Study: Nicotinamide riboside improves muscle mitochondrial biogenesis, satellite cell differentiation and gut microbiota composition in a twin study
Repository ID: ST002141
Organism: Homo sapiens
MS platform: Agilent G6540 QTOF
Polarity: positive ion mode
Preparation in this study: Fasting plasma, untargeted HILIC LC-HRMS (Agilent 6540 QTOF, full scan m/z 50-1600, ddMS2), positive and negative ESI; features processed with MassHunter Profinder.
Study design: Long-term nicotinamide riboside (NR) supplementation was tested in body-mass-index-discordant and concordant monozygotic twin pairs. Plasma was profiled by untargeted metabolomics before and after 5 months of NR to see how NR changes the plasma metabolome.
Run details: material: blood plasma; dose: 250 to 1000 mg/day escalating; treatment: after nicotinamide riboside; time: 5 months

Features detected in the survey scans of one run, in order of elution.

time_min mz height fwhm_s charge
3.84 282.277 7.0e2 4 -
3.84 158.154 6.8e2 12 -
3.84 213.144 6.4e2 7 -
3.84 210.159 4.7e2 9 -
3.85 614.484 1.4e3 70 -
3.85 318.718 5.1e2 8 -
3.85 290.286 4.0e2 17 -
3.86 308.295 1.6e3 29 1
3.86 439.382 1.6e3 46 -
3.86 224.128 6.2e2 18 -
3.86 229.199 5.8e2 15 -
3.86 408.329 4.5e2 7 -
3.86 148.111 3.9e2 7 -
3.86 153.139 3.8e2 4 -
3.87 702.536 7.0e2 13 -
3.87 285.299 6.0e2 5 -
3.87 288.230 4.9e2 4 -
3.87 392.286 4.4e2 18 -
3.87 466.291 3.9e2 17 -
3.88 364.341 1.3e3 54 -
3.88 381.340 7.0e2 10 -
3.88 464.192 6.5e2 7 -
3.88 170.854 4.0e2 7 -
3.89 234.223 6.2e2 6 -
3.89 295.213 4.4e2 3 -
3.89 410.345 3.8e2 6 -
3.90 288.290 2.0e3 57 -
3.90 391.284 8.5e2 15 -
3.90 316.321 6.7e2 29 -
3.91 350.326 2.0e3 47 -
3.91 266.223 7.6e2 23 -
3.91 200.128 7.5e2 10 -
3.91 243.206 6.1e2 26 -
3.91 213.196 5.3e2 45 -
3.91 701.409 3.9e2 12 -
3.92 336.315 1.1e3 9 -
3.92 239.149 8.1e2 24 -
3.92 453.397 7.9e2 50 -
3.92 157.170 7.8e2 8 -
3.92 176.112 6.2e2 7 -
3.93 283.032 6.0e2 4 -
3.93 538.537 5.6e2 11 -
3.93 256.175 4.9e2 8 -
3.93 421.350 4.6e2 4 -
3.93 294.255 4.3e2 7 -
3.93 327.201 3.9e2 14 -
3.94 312.325 1.1e3 12 -
3.94 237.233 7.2e2 12 -
3.94 244.193 6.6e2 3 -
3.94 139.050 6.1e2 7 -
3.94 141.066 6.0e2 10 -
3.94 109.076 5.9e2 6 -
3.94 174.126 5.0e2 7 -
3.95 565.567 9.9e2 10 1
3.95 378.325 6.4e2 31 -
3.96 512.415 2.0e3 58 -
3.96 272.233 8.2e2 9 -
3.96 181.171 5.8e2 4 -
3.96 319.285 4.8e2 16 -
3.96 758.567 4.2e2 8 -
3.96 266.151 4.1e2 9 -
3.97 142.097 4.1e2 6 -
3.97 364.307 4.1e2 8 -
3.97 227.210 4.0e2 12 -
3.97 123.055 3.9e2 13 -
3.97 282.276 3.9e2 5 -
3.98 244.190 9.0e2 6 -
3.98 226.179 7.4e2 9 -
3.98 351.329 7.4e2 21 -
3.98 285.299 5.4e2 6 -
3.98 171.149 4.5e2 28 -
3.99 322.284 1.1e3 3 -
4.00 663.454 2.0e3 32 -
4.00 239.149 9.0e2 43 -
4.00 122.055 8.3e2 7 -
4.00 628.498 8.2e2 11 -
4.00 557.445 7.5e2 19 -
4.00 322.285 6.1e2 23 -
4.00 347.316 5.1e2 17 -
4.00 378.320 4.9e2 4 -
4.00 257.223 4.8e2 20 -
4.01 227.174 1.4e3 38 -
4.01 391.341 6.7e2 18 -
4.02 143.118 1.0e3 18 -
4.02 227.155 7.0e2 4 -
4.02 181.133 5.5e2 8 -
4.02 280.237 3.9e2 20 -
4.03 139.123 1.5e3 20 -
4.03 237.170 5.5e2 11 -
4.04 266.223 1.2e3 9 -
4.04 237.234 4.8e2 7 -
4.05 289.292 4.8e2 21 -
4.06 257.149 1.9e3 3 -
4.06 311.314 8.1e2 15 -
4.06 601.471 5.7e2 34 -
4.07 273.121 1.5e3 2 -
4.07 208.134 4.5e2 15 -
4.07 204.171 4.2e2 4 -
4.08 513.419 6.8e2 53 -
4.08 223.153 4.3e2 8 -
4.08 716.549 4.0e2 7 -
4.09 199.181 4.2e2 12 -
4.10 192.138 2.0e3 56 -
4.10 425.367 8.1e2 32 -
4.10 179.005 6.6e2 5 -
4.10 153.139 6.3e2 4 -
4.11 136.112 8.2e2 10 -
4.12 300.205 4.9e2 8 -
4.13 242.223 9.6e2 12 -
4.13 295.207 4.4e2 4 -
4.13 381.337 4.0e2 9 -
4.13 319.286 3.9e2 5 -
4.14 679.511 1.1e3 15 -
4.14 193.142 7.7e2 40 -
4.14 282.279 5.5e2 32 -
4.16 157.134 5.6e2 15 -
4.16 107.070 4.5e2 4 -
4.17 125.107 2.2e3 44 1
4.17 146.092 1.1e3 4 -
4.17 251.183 5.0e2 4 -
4.17 675.676 4.3e2 4 -
4.17 181.170 3.9e2 5 -
4.18 188.129 6.3e2 6 -
4.18 111.056 5.1e2 10 -
4.18 680.517 4.3e2 7 -
4.19 262.254 6.4e2 8 -
4.19 210.161 6.4e2 14 -
4.19 251.188 5.5e2 4 -
4.19 428.384 5.4e2 11 -
4.20 724.507 6.2e2 4 -
4.20 139.050 5.9e2 6 -
4.20 141.103 5.0e2 4 -
4.20 440.385 4.8e2 10 -
4.20 394.313 4.8e2 7 -
4.20 171.151 4.7e2 4 -
4.20 283.175 4.5e2 7 -
4.21 175.072 1.6e3 5 -
4.21 175.145 1.1e3 6 -
4.21 62.060 5.2e2 5 -
4.21 290.286 4.4e2 10 -
4.22 84.081 2.3e3 3 -
4.22 114.060 6.2e2 8 -
4.22 182.081 4.6e2 12 -
4.22 237.171 4.4e2 8 -
4.22 243.208 4.3e2 10 -
4.22 346.130 4.2e2 9 -
4.23 124.087 2.2e3 49 -
4.23 181.133 5.6e2 2 -
4.23 351.327 5.0e2 9 -
4.23 211.143 4.6e2 13 -
4.23 522.352 4.1e2 3 -
4.24 210.050 1.4e3 3 -
4.24 496.339 1.0e3 9 -
4.24 246.109 9.5e2 4 -
4.24 226.180 8.1e2 6 -
4.24 237.233 7.8e2 6 -
4.24 828.534 7.4e2 4 1
4.24 223.156 6.2e2 6 -
4.24 170.128 6.2e2 12 -
4.24 520.337 5.6e2 6 -
4.24 524.370 4.7e2 10 -
4.24 585.477 4.4e2 34 -
4.24 126.066 4.3e2 4 -
4.24 184.143 4.2e2 6 -
4.24 529.219 4.1e2 4 -
4.24 431.184 3.9e2 4 -
4.25 103.054 1.7e3 2 -
4.25 258.109 1.6e3 4 -
4.25 409.270 4.8e2 4 -
4.26 224.128 7.3e2 9 -
4.26 226.024 6.0e2 5 -
4.26 354.337 4.9e2 7 -
4.26 672.525 4.5e2 18 -
4.26 198.159 3.9e2 10 -
4.27 243.288 9.7e2 5 -
4.27 156.113 8.3e2 15 -
4.27 402.097 6.8e2 17 -
4.27 174.125 6.6e2 9 -
4.27 243.135 5.5e2 21 -
4.27 312.227 4.7e2 5 -
4.27 473.135 3.9e2 9 -
4.28 372.274 4.6e2 11 -
4.28 615.485 4.3e2 29 -
4.28 308.116 4.0e2 7 -
4.29 395.356 1.2e3 27 -
4.29 363.312 5.5e2 4 -
4.29 266.106 5.1e2 10 -
4.29 202.180 4.6e2 6 -
4.29 251.154 4.3e2 5 -
4.30 175.108 1.7e3 24 -
4.30 226.160 1.2e3 13 -
4.30 384.347 1.2e3 18 -
4.30 244.191 8.7e2 17 -
4.30 196.143 8.1e2 4 -
4.30 142.097 7.6e2 15 -
4.30 424.199 5.4e2 3 -
4.30 285.297 5.2e2 11 -
4.30 391.337 5.2e2 9 -
4.30 659.512 4.6e2 15 -
4.30 314.170 4.3e2 5 -
4.30 358.093 4.2e2 12 -
4.30 181.171 3.8e2 4 -
4.31 469.393 7.5e2 21 -
4.31 168.123 7.2e2 13 -
4.31 122.094 7.0e2 10 -
4.31 469.435 5.7e2 4 -
4.31 197.129 5.5e2 10 -
4.31 435.175 5.1e2 8 -
4.31 153.137 4.4e2 9 -
4.32 337.143 2.0e3 9 -
4.32 537.535 1.0e3 31 -
4.32 428.336 9.9e2 7 -
4.32 172.098 7.4e2 3 -
4.32 495.237 5.3e2 7 -
4.32 185.164 5.2e2 7 -
4.32 374.230 5.1e2 4 -
4.32 338.141 4.3e2 6 -
4.33 308.293 9.6e2 10 -
4.33 394.162 9.5e2 7 -
4.33 408.178 8.5e2 10 -
4.33 199.179 5.1e2 5 -
4.34 794.549 8.7e2 6 -
4.34 199.130 8.0e2 20 -
4.34 312.156 7.9e2 13 -
4.34 795.550 7.4e2 4 -
4.34 281.115 5.1e2 4 -
4.34 131.163 4.0e2 23 -
4.35 115.054 1.9e3 4 -
4.35 249.135 9.8e2 5 -
4.35 520.057 5.7e2 4 -
4.35 251.184 4.7e2 6 -
4.35 237.168 4.5e2 5 -
4.36 249.061 2.3e3 4 -
4.36 227.079 2.1e3 3 -
4.36 117.058 1.9e3 3 -
4.36 170.060 1.8e3 4 -
4.36 375.099 1.4e3 6 -
4.36 218.091 1.2e3 3 -
4.36 145.084 1.1e3 4 -
4.36 666.188 9.1e2 3 -
4.36 491.106 6.0e2 4 -
4.36 160.074 5.9e2 3 -
4.36 237.230 4.7e2 5 -
4.36 283.174 4.0e2 9 -
4.37 142.064 1.5e3 3 -
4.37 688.170 1.1e3 3 1
4.37 308.296 1.0e3 5 -
4.37 196.022 8.9e2 7 -
4.37 247.048 8.8e2 2 -
4.37 432.124 8.2e2 4 -
4.37 133.083 7.6e2 3 -
4.37 253.055 7.0e2 4 -
4.37 475.133 6.9e2 3 -
4.37 541.234 6.6e2 4 1
4.37 346.153 6.6e2 2 -
4.37 598.255 6.4e2 3 -
4.37 257.221 4.3e2 8 -
4.38 192.065 2.2e3 4 -
4.38 136.075 8.6e2 3 -
4.38 425.366 7.1e2 16 -
4.38 111.091 6.0e2 4 -
4.39 115.086 1.9e3 4 -
4.39 265.036 9.1e2 6 -
4.39 867.543 5.3e2 4 -
4.39 322.280 4.4e2 8 -
4.40 129.102 9.6e2 12 -
4.41 105.954 9.9e2 11 -
4.41 223.216 6.5e2 12 -
4.41 256.176 4.4e2 5 -
4.41 675.675 3.9e2 7 -
4.42 72.081 9.9e2 4 -
4.42 181.134 3.8e2 6 -
4.43 226.183 6.4e2 7 -
4.43 392.293 5.6e2 3 -
4.43 644.495 4.7e2 18 -
4.44 227.154 5.7e2 9 -
4.44 251.155 4.0e2 7 -
4.44 454.380 3.9e2 8 -
4.45 203.064 6.4e2 31 -
4.45 188.138 5.2e2 4 -
4.45 209.138 4.8e2 9 -
4.46 199.129 6.6e2 14 -
4.46 109.076 5.9e2 17 -
4.46 440.383 4.9e2 9 -
4.46 330.100 3.8e2 5 -
4.47 59.060 5.6e2 18 -
4.48 428.384 8.0e2 7 -
4.48 251.187 5.4e2 7 -
4.48 208.133 4.3e2 4 -
4.48 601.469 4.1e2 4 -
4.49 339.345 1.1e3 17 -
4.49 382.378 8.9e2 10 -
4.49 136.112 8.0e2 7 -
4.49 210.163 5.1e2 6 -
4.49 225.125 5.1e2 4 -
4.49 237.233 4.7e2 17 -
4.49 289.293 4.3e2 20 -
4.49 358.092 4.0e2 7 -
4.50 708.494 4.5e2 5 -
4.50 213.196 4.4e2 9 -
4.51 263.140 1.4e3 5 -
4.51 102.091 8.2e2 6 -
4.51 223.155 6.0e2 10 -
4.51 202.180 5.5e2 10 -
4.51 280.238 4.4e2 8 -
4.52 272.234 5.1e2 10 -
4.52 365.346 4.3e2 12 -
4.53 114.091 5.7e2 5 -
4.53 234.221 4.6e2 13 -
4.54 176.010 1.3e3 4 -
4.54 794.551 9.0e2 6 1
4.54 182.093 6.8e2 5 -
4.54 170.128 6.3e2 5 -
4.54 145.985 5.5e2 19 -
4.54 430.159 4.1e2 20 -
4.55 160.037 1.9e3 4 -
4.55 196.109 1.4e3 3 -
4.55 385.349 7.1e2 3 -
4.55 322.286 6.9e2 11 -
4.55 469.436 6.0e2 5 -
4.55 394.165 5.8e2 12 -
4.55 197.129 4.3e2 9 -
4.56 69.070 7.7e2 3 -
4.56 251.184 5.6e2 13 -
4.56 176.144 4.8e2 7 -
4.56 408.181 4.6e2 11 -
4.56 90.935 4.4e2 13 -
4.57 139.123 9.9e2 9 -
4.57 156.113 6.9e2 7 -
4.57 155.117 4.6e2 8 -
4.57 96.922 4.4e2 18 -
4.57 295.215 4.4e2 9 -
4.58 391.284 1.5e3 31 1
4.58 439.383 9.1e2 8 -
4.58 212.145 8.4e2 9 -
4.59 237.170 6.7e2 13 -
4.59 707.491 6.5e2 7 -
4.59 242.220 5.5e2 5 -
4.59 282.278 4.4e2 4 -
4.60 142.096 9.4e2 9 -
4.60 222.112 8.9e2 6 -
4.60 210.160 8.1e2 7 -
4.60 257.224 4.5e2 14 -
4.60 145.102 3.9e2 9 -
4.61 453.398 6.0e2 8 -
4.61 171.148 5.3e2 9 -
4.61 300.200 5.3e2 4 -
4.62 391.340 4.8e2 4 -
4.62 223.152 4.7e2 7 -
4.62 150.112 4.7e2 5 -
4.62 295.208 3.9e2 6 -
4.63 158.068 1.4e3 10 -
4.63 130.050 8.7e2 4 -
4.63 283.172 5.0e2 6 -
4.63 430.164 4.4e2 7 -
4.63 347.316 4.1e2 5 -
4.64 175.144 1.9e3 5 -
4.64 114.055 1.1e3 4 -
4.64 180.049 1.1e3 12 -
4.64 359.125 8.5e2 29 -
4.65 708.499 6.3e2 5 -
4.66 224.129 1.4e3 7 -
4.66 157.133 7.5e2 20 -
4.66 237.167 6.3e2 2 -
4.66 226.158 6.3e2 4 -
4.66 312.326 5.7e2 3 -
4.66 351.330 5.0e2 12 -
4.66 680.514 4.3e2 5 -
4.66 285.296 4.2e2 7 -
4.66 208.133 3.8e2 7 -
4.67 103.955 1.9e3 46 -
4.67 382.380 9.5e2 7 -
4.68 250.176 7.8e2 2 -
4.68 685.436 4.4e2 6 -
4.68 381.337 4.4e2 3 -
4.71 160.037 8.1e2 3 -
4.71 1451.224 5.9e2 9 -
4.71 473.342 3.9e2 6 -
4.72 443.334 1.1e3 9 -
4.72 872.829 9.1e2 9 -
4.72 1043.295 6.0e2 9 -
4.72 1281.751 5.2e2 7 -
4.73 304.101 1.7e3 4 -
4.73 429.317 7.6e2 8 -
4.73 531.385 6.9e2 5 -
4.73 804.841 6.8e2 9 -
4.73 736.856 6.0e2 7 -
4.73 413.323 5.9e2 8 -
4.73 1213.768 5.5e2 9 -
4.73 908.822 4.0e2 10 -
4.73 1485.716 3.9e2 7 -
4.74 975.812 1.3e3 10 1
4.75 140.068 2.0e3 9 -
4.75 635.875 1.1e3 6 -
4.76 487.359 9.9e2 6 -
4.76 385.291 7.4e2 5 -
4.76 55.074 4.6e2 6 -
4.76 341.265 4.3e2 11 -
4.76 444.333 4.2e2 4 -
4.77 1586.693 2.1e3 10 1
